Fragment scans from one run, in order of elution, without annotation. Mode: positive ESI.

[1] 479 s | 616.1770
ms2 = {265.2527: 2, 313.2743: 52, 339.2906: 54, 557.1686: 3, 577.5205: 100, 586.4280: 2, 595.5261: 8, 612.5573: 27, 616.1786: 29}

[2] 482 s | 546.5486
ms2 = {151.0961: 16, 301.1429: 7, 347.3076: 3, 411.9509: 2, 413.2665: 100, 546.5475: 21}

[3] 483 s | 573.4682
ms2 = {59.0613: 19, 151.0949: 16, 333.3025: 6, 413.2675: 100, 429.3672: 11, 546.3444: 11, 546.4381: 9, 546.4835: 11, 546.5524: 71, 573.4716: 40}

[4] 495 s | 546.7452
ms2 = {276.1728: 22, 363.1685: 27, 391.2907: 26, 419.2365: 27, 419.3569: 100, 475.3022: 52, 475.4162: 100, 478.3940: 98, 492.4131: 30, 492.4323: 69}

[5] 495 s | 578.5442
ms2 = {420.3595: 5, 421.3653: 8, 476.4172: 6, 477.4205: 17, 533.4862: 3, 550.5146: 15, 550.6287: 100, 569.3857: 4, 569.4398: 53, 578.5374: 29}

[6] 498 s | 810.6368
ms2 = {184.0731: 44, 627.5319: 5, 662.6071: 8, 669.6198: 100, 751.5245: 7}

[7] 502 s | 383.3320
ms2 = {57.0742: 1, 60.0517: 1, 81.0704: 1, 338.2371: 3, 365.3405: 5, 369.2464: 2, 369.2626: 5, 369.3495: 15, 383.3312: 100}

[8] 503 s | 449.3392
ms2 = {59.0621: 100, 149.0228: 36, 167.0350: 11, 301.1366: 6, 383.3349: 13, 391.2838: 41, 413.2668: 68, 436.3276: 5, 436.3445: 32, 449.3406: 38}

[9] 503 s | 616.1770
ms2 = {327.2979: 3, 383.3281: 4, 391.2828: 11, 413.2643: 22, 436.3476: 11, 449.3350: 22, 497.3889: 3, 557.1624: 11, 557.1816: 3, 616.1810: 100}

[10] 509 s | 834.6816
ms2 = {184.0731: 5, 474.3712: 1, 579.5389: 4, 614.1878: 1, 619.1696: 1, 619.5292: 15, 651.5291: 1, 775.5199: 1, 832.0013: 1, 834.6807: 100}

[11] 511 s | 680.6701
ms2 = {59.0626: 10, 381.2978: 3, 495.2650: 3, 607.3888: 5, 616.1765: 14, 617.1817: 3, 663.4554: 19, 670.6104: 100, 676.6227: 34, 680.6660: 37}

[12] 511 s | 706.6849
ms2 = {59.0623: 19, 264.2681: 4, 579.5343: 46, 631.6219: 10, 663.4575: 5, 670.6157: 16, 676.6260: 5, 680.6696: 10, 694.5361: 6, 706.6813: 100}

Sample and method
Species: Mus musculus
Preparation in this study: Plasma from 10-month-old offspring analysed by untargeted QTOF LC-MS; pooled plasma, experiment pool and lipid standard runs included.
Material: plasma
Treatment: maternal Mediterranean high-fat diet, no BPA
Time: 10 months
Data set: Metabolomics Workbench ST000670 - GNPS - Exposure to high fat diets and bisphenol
